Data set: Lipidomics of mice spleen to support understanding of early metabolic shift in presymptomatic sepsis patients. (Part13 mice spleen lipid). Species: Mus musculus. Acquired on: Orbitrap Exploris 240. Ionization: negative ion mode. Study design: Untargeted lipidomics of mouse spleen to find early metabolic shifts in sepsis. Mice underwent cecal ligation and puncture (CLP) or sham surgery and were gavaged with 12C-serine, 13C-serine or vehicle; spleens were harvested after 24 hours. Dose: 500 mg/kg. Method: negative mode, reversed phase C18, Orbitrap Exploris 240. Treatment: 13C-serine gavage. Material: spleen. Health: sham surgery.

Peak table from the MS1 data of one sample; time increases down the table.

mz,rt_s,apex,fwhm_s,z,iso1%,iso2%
744.048,250,2.1e5,11,1,60,95
771.058,250,1.3e5,4,1,64,72
803.103,251,1.5e5,5,1,76,63
734.018,251,1.5e5,11,1,51,102
743.487,251,1.3e5,4,1,43,-
727.121,251,1.2e5,12,-,-,-
843.517,253,1.2e5,5,1,63,-
261.892,256,1.7e5,40,-,-,-
416.074,256,1.1e5,23,-,-,-
861.489,257,1.2e5,5,1,52,-
263.889,258,1.3e5,40,-,-,-
255.822,258,2.0e5,54,-,-,-
834.005,258,1.8e5,5,1,74,94
815.081,258,1.6e5,4,1,61,50
303.939,258,1.1e5,22,-,-,-
859.112,258,9.9e4,4,1,64,50
844.035,258,9.7e4,5,1,65,51
854.497,260,2.2e5,5,1,47,-
867.517,260,1.0e5,5,1,44,-
924.037,261,6.1e5,7,1,74,83
908.112,261,3.2e5,7,1,48,18
789.144,261,2.4e5,7,1,74,47
928.036,261,1.8e5,6,1,53,-
938.090,261,1.5e5,7,1,74,86
229.874,261,1.4e5,55,-,-,-
574.451,261,1.2e5,4,-,-,-
849.111,262,9.9e4,4,-,-,-
731.066,262,9.8e4,3,1,64,51
819.517,262,3.5e5,5,1,46,16
341.049,262,2.5e5,40,-,-,-
934.065,262,1.2e5,7,1,77,62
905.978,264,4.6e5,7,1,72,60
903.980,264,3.3e5,7,1,72,-
927.036,264,3.0e5,7,-,-,-
930.059,264,1.5e5,7,1,73,-
965.992,264,1.1e5,6,1,75,63
879.115,264,1.1e5,5,1,61,-
803.105,264,4.8e5,6,-,-,-
804.105,264,4.5e5,5,1,76,27
871.007,264,1.5e5,7,1,43,-
